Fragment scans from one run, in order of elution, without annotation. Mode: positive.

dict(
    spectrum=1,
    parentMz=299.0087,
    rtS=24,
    mz_values=[130.9356,135.0023,187.0002,217.0048,217.0818,217.1017,299.0083],
    intensity_values=[3,100,7,9,16,9,54]
)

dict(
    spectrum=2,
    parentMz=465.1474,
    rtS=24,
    mz_values=[104.9915,186.9944,301.1401,465.1464],
    intensity_values=[6,19,100,15]
)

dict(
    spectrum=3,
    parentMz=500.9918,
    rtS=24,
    mz_values=[104.9924,172.9800,186.9949,254.9816,268.9963,336.9859,351.0024,418.9893,419.0434,433.0055,500.9882],
    intensity_values=[13,6,46,36,84,7,8,47,3,22,100]
)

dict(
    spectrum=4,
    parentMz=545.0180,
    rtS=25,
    mz_values=[135.0006,186.9944,217.0119,217.0802,268.9998,269.0328,299.0083,328.9348,381.0104,381.0327,381.0809,433.0130,463.0112,484.9471,484.9961,501.0248,545.0167],
    intensity_values=[33,8,8,8,11,5,90,3,7,3,10,4,33,3,3,4,100]
)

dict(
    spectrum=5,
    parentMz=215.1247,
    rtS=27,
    mz_values=[60.0459,60.0823,69.0695,69.9639,102.0897,102.0954,102.1285,113.9519,114.0909,131.9582,154.9746,155.1107,159.1080,173.1237,197.1487,215.1241],
    intensity_values=[2,2,1,1,2,1,24,6,16,3,5,1,1,2,1,100]
)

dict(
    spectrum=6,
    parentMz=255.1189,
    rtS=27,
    mz_values=[90.9783,104.9922,114.0943,115.0733,119.0866,121.0639,128.9523,137.0600,142.1266,147.1080,164.9239,172.9788,173.0757,186.9925,195.0055,195.0193,195.1078,195.1434,195.1602,209.1124,211.0179,219.1356,223.1269,237.1402,237.1494,237.1883,238.1294,255.1197],
    intensity_values=[10,80,4,4,4,3,9,3,5,5,5,28,41,85,3,7,12,30,5,5,4,7,7,10,27,6,17,100]
)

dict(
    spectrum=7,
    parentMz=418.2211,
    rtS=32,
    mz_values=[88.1134,93.0717,105.0721,121.0641,129.0598,267.1234,281.1194,387.1660,387.1880,401.2137,418.2271],
    intensity_values=[2,2,20,16,8,11,4,5,47,8,100]
)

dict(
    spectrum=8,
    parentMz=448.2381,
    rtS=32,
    mz_values=[58.0667,59.0636,60.0559,60.0634,60.0828,61.0836,105.0669,121.0631,133.0662,140.1408,141.1468,173.0607,293.1187,297.1331,387.1782,387.2008,389.1936,413.1665,413.1856,431.1758,431.1900,431.2050,431.2211,431.2358,448.2419],
    intensity_values=[3,18,1,3,3,1,5,4,1,1,2,2,3,3,9,5,2,1,4,11,2,6,2,2,100]
)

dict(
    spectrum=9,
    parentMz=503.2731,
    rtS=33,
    mz_values=[58.0667,72.0842,88.0775,88.1131,89.1073,89.1160,89.1250,100.0722,105.0713,116.1038,116.1468,117.0677,117.1034,380.8537,409.1784,415.2188,443.1016,503.2731],
    intensity_values=[4,2,5,58,2,3,2,7,3,3,4,4,38,6,12,3,2,100]
)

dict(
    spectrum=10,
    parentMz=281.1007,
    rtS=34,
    mz_values=[119.0480,121.0267,123.0337,149.0224,150.0262,151.0276,205.0835,206.0880,207.0918,281.1031],
    intensity_values=[7,5,4,53,76,100,7,9,18,10]
)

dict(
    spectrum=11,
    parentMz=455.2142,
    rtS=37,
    mz_values=[69.0471,267.1343,301.1353,387.1902,394.9760,414.2661,455.2101],
    intensity_values=[48,8,3,13,10,3,100]
)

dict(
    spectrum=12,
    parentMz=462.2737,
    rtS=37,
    mz_values=[74.0981,75.1045,88.1127,107.0832,119.0847,120.0881,121.0873,121.0961,135.0772,136.0888,147.0665,341.0195,341.0433,416.2092,417.2185,429.0843,445.1196,462.2739],
    intensity_values=[1,2,1,3,17,12,1,1,2,1,2,6,3,4,28,4,9,100]
)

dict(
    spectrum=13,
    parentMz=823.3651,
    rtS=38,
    mz_values=[409.1606,437.1924,823.3604],
    intensity_values=[29,100,42]
)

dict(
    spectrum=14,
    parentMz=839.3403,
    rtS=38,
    mz_values=[425.1352,453.1635,839.3436],
    intensity_values=[27,100,26]
)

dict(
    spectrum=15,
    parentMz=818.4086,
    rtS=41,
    mz_values=[119.0860,281.1411,387.1789,404.2036,415.2108,432.2383,818.4067],
    intensity_values=[8,5,25,10,100,61,37]
)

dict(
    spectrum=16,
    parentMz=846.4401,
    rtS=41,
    mz_values=[119.0852,281.1385,415.2107,432.2363,846.4401],
    intensity_values=[8,5,100,55,37]
)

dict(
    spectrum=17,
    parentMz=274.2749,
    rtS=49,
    mz_values=[69.0766,88.0724,88.1129,123.0787,131.0791,133.0975,169.0926,172.0039,173.1302,179.1080,211.0959,211.1287,212.2344,215.1384,221.1240,239.1117,239.1619,239.2001,257.1478,274.2716],
    intensity_values=[2,4,2,2,2,2,3,2,9,1,3,7,21,2,1,1,2,6,13,100]
)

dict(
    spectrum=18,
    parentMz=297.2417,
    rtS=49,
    mz_values=[121.0279,122.0327,149.0228,150.0259,205.0848,206.0900,280.1634,297.2426],
    intensity_values=[4,4,100,85,9,25,41,8]
)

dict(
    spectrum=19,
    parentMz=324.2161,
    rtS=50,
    mz_values=[59.0494,59.0613,121.1025,149.0212,205.0859,279.0805,279.1594,289.1632,307.2493,324.2173],
    intensity_values=[2,2,2,47,21,7,45,2,11,100]
)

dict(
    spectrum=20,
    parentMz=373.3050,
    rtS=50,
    mz_values=[59.0627,102.1291,263.2317,271.9432,271.9560,297.2654,356.1100,356.1367,373.3048],
    intensity_values=[50,3,2,8,4,4,10,6,100]
)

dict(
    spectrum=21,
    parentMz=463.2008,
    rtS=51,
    mz_values=[59.0628,147.0670,298.9615,325.9787,340.9053,341.0082,342.0204,342.9409,358.9737,381.2548,381.2790,400.8485,400.9390,400.9715,418.8631,430.0784,430.1100,445.2980,446.1114,463.1975],
    intensity_values=[26,7,4,3,3,4,29,3,6,6,1,1,1,3,2,5,6,3,36,100]
)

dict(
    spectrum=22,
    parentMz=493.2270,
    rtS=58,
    mz_values=[59.0623,102.1232,102.1328,128.9514,215.1194,310.8978,368.8581,370.9090,414.7980,431.0164,458.2295,493.2297],
    intensity_values=[18,1,2,1,4,2,4,5,5,5,3,100]
)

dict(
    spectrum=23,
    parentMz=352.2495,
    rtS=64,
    mz_values=[74.0976,88.1112,279.0950,335.2733,352.2467],
    intensity_values=[100,4,8,8,79]
)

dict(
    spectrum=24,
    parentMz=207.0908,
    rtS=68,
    mz_values=[59.0568,67.0585,79.0556,81.0708,88.0202,91.0597,107.0703,120.0278,131.0586,146.9195,147.0479,148.1083,150.0255,161.1133,165.9497,165.9648,179.0887,189.1023,189.1159],
    intensity_values=[16,34,27,19,19,39,32,34,12,12,100,88,88,26,33,27,41,28,99]
)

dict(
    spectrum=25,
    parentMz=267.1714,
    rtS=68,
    mz_values=[80.9756,98.9840,155.0464,164.9523,192.9619,211.1078,267.1728],
    intensity_values=[5,100,25,49,4,27,77]
)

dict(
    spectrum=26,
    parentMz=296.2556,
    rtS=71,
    mz_values=[149.0230,205.0852,279.1592,296.2559],
    intensity_values=[100,16,21,15]
)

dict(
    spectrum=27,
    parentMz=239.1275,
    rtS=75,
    mz_values=[59.0514,77.0396,88.1111,98.9783,105.0312,117.0850,123.0818,163.0744,165.0845,169.1046,180.9776,194.9238,221.1598,222.1553],
    intensity_values=[9,8,5,5,42,4,8,100,3,5,11,6,7,12]
)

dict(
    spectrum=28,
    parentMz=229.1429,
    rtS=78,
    mz_values=[59.0649,95.9654,101.0584,111.0476,123.0730,127.0838,127.9525,128.9546,133.0944,135.0801,147.0711,154.9736,165.1142,166.0913,183.0591,187.0923,187.1361,188.0082,211.0864,211.1334,211.1879,229.1405],
    intensity_values=[7,11,2,16,2,6,20,4,6,2,4,7,7,7,10,30,20,19,8,17,11,100]
)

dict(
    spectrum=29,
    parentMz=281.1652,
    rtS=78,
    mz_values=[122.0326,149.0226,150.0255,151.0277,205.0854,206.0891,207.0923,281.1648],
    intensity_values=[3,57,81,100,4,8,19,29]
)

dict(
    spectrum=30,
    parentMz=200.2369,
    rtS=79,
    mz_values=[54.9880,56.9674,98.9750,139.9994,158.9948,159.0336,200.2359],
    intensity_values=[6,3,100,14,6,10,83]
)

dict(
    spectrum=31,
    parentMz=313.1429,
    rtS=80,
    mz_values=[91.0556,149.0243,181.0888,205.0833,239.0571,313.1413],
    intensity_values=[77,100,3,34,5,66]
)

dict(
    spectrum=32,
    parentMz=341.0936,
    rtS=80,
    mz_values=[59.0668,91.0580,128.9564,152.0573,166.0760,194.9237,214.9582,247.0452,281.1230,296.9683,341.0941],
    intensity_values=[4,4,3,8,2,3,4,2,1,10,100]
)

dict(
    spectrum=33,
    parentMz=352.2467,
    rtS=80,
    mz_values=[74.0981,88.1116,88.1208,149.0239,231.9206,279.0798,335.2721,335.2883],
    intensity_values=[100,6,9,3,6,7,8,5]
)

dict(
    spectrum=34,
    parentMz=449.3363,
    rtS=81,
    mz_values=[59.0609,59.0679,171.1017,171.1460,449.3297],
    intensity_values=[71,14,13,22,100]
)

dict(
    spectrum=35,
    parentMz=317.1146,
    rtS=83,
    mz_values=[59.0610,59.0695,86.1028,98.9735,128.9544,133.1017,171.1144,196.9198,197.0555,210.9855,256.9683,257.9599,258.2524,274.8880,274.9850,298.8672,298.9587,299.2614,300.1801,300.1874,317.1128],
    intensity_values=[1,1,3,5,2,2,1,3,2,2,37,2,3,1,3,3,4,2,3,2,100]
)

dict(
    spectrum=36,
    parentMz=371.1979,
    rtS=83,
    mz_values=[59.0626,88.1112,128.9544,129.0522,164.9515,166.9506,204.9764,241.1750,259.1832,266.9725,266.9883,268.2529,268.2697,268.9738,281.0532,353.2257,354.2490,355.0840,371.2003],
    intensity_values=[67,6,10,16,8,40,3,7,14,3,18,4,5,97,4,4,22,22,100]
)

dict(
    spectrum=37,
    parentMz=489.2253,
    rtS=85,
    mz_values=[103.0877,105.0695,119.0480,249.1075,297.0255,301.1383,304.8973,362.9554,364.8643,366.9391,369.1541,369.1717,384.8892,384.9266,408.8423,409.3704,426.9913,489.2274],
    intensity_values=[2,30,2,6,3,4,6,2,2,3,3,8,1,2,6,3,4,100]
)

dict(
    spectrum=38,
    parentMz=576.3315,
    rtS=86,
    mz_values=[88.1124,149.0200,149.0293,150.0256,205.0888,206.0864,206.0935,207.0899,279.1628,280.1621,281.1635,479.3865,488.0562,489.2340,496.4221,559.2924,576.3312],
    intensity_values=[24,1,1,1,5,1,1,3,6,11,8,6,1,2,6,1,100]
)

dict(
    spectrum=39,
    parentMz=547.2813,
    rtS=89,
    mz_values=[59.0626,119.0855,133.0854,291.2343,292.2362,404.2330,529.3621,530.2648,530.3752,547.2798],
    intensity_values=[11,1,1,1,1,2,1,1,9,100]
)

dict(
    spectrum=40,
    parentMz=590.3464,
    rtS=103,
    mz_values=[88.1120,133.0856,177.1102,291.2269,427.3058,493.4051,503.2439,510.4259,530.1752,573.3966,590.3464],
    intensity_values=[22,1,1,1,2,1,1,2,2,7,100]
)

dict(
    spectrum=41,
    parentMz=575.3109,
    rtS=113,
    mz_values=[59.0624,149.0222,150.0277,205.0869,206.0890,279.1603,280.1625,296.1951,297.2474,517.3675,532.3237,558.2973,573.4720,575.3113],
    intensity_values=[8,7,2,5,4,13,12,1,1,1,1,1,1,100]
)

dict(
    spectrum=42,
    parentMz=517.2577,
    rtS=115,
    mz_values=[105.0673,119.0525,119.0860,133.0613,239.0879,239.1196,239.1344,243.1067,249.1059,263.1292,301.1457,307.1120,328.2930,332.9530,374.9323,383.1841,394.8590,397.1712,403.0385,414.2590,456.9393,456.9529,457.2947,458.2863,458.3078,517.2612],
    intensity_values=[2,2,24,5,2,1,1,1,2,2,2,5,2,2,1,1,1,5,2,2,3,3,3,2,4,100]
)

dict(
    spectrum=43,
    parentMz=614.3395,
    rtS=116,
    mz_values=[451.2191,473.2628,532.3359,554.3200,614.3363],
    intensity_values=[22,37,100,9,81]
)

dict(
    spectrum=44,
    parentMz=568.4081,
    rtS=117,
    mz_values=[184.0726,492.3432,510.3543,568.4083],
    intensity_values=[12,7,100,15]
)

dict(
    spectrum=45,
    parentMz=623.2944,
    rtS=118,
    mz_values=[104.1071,177.9262,233.9455,237.9474,251.9604,297.0158,311.0301,327.2982,328.0850,430.1608,448.1760,492.3479,496.7506,504.2008,507.2469,510.3477,532.3077,532.3331,533.3535,549.3125,561.4763,563.2365,563.2760,564.2267,578.9966,593.3087,623.2981],
    intensity_values=[8,1,1,1,1,3,1,1,1,2,4,8,1,2,17,1,1,2,2,2,1,2,22,2,1,1,100]
)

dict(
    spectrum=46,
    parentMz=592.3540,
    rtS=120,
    mz_values=[104.1066,203.0071,266.0645,327.2882,473.2586,476.2971,492.3467,492.3761,532.3353,533.2701,534.3375,540.3141,559.2997],
    intensity_values=[20,5,3,6,46,13,4,6,100,6,13,24,3]
)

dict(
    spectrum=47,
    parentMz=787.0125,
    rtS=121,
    mz_values=[473.2629,532.3375,533.3408,787.0110],
    intensity_values=[18,100,4,26]
)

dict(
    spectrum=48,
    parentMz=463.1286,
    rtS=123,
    mz_values=[59.0609,147.0693,167.0578,207.0345,223.0638,241.0684,267.0010,268.9801,281.0531,297.0817,298.9516,301.1407,326.0000,341.0164,342.0192,355.0705,357.0041,371.1021,380.9386,380.9496,429.0822,430.0901,430.1063,445.3440,446.1215,446.1385,463.1225],
    intensity_values=[6,12,4,31,65,4,22,3,100,43,3,12,13,6,50,37,4,33,5,6,5,11,16,8,52,12,18]
)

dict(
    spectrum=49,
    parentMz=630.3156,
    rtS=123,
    mz_values=[203.0051,262.0829,304.0294,338.0764,455.1751,467.1877,473.2594,496.7608,512.3489,512.3716,514.2537,527.2054,532.3363,548.3105,554.3108,570.2872,590.3049],
    intensity_values=[6,14,5,3,6,3,18,5,3,3,4,81,100,23,3,5,3]
)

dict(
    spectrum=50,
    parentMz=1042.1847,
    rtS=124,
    mz_values=[473.2631,474.2664,532.3364,533.3376,1042.1849],
    intensity_values=[23,5,100,37,69]
)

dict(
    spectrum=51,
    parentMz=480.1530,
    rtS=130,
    mz_values=[73.0478,149.0451,167.0554,167.9930,207.0316,223.0625,241.0716,265.0183,266.9966,281.0507,297.0819,355.0697,371.1022,429.0866,445.1229,462.2531,463.1292,480.1579],
    intensity_values=[3,10,8,8,34,80,3,6,11,100,55,34,53,7,21,5,58,22]
)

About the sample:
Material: lipid standards
Method: positive mode QTOF
Run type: standard
Data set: Metabolomics Workbench ST000677 - GNPS - Nonalcoholic steatohepatitis (NASH) changes with S.Q. Leptin administrations
Tags: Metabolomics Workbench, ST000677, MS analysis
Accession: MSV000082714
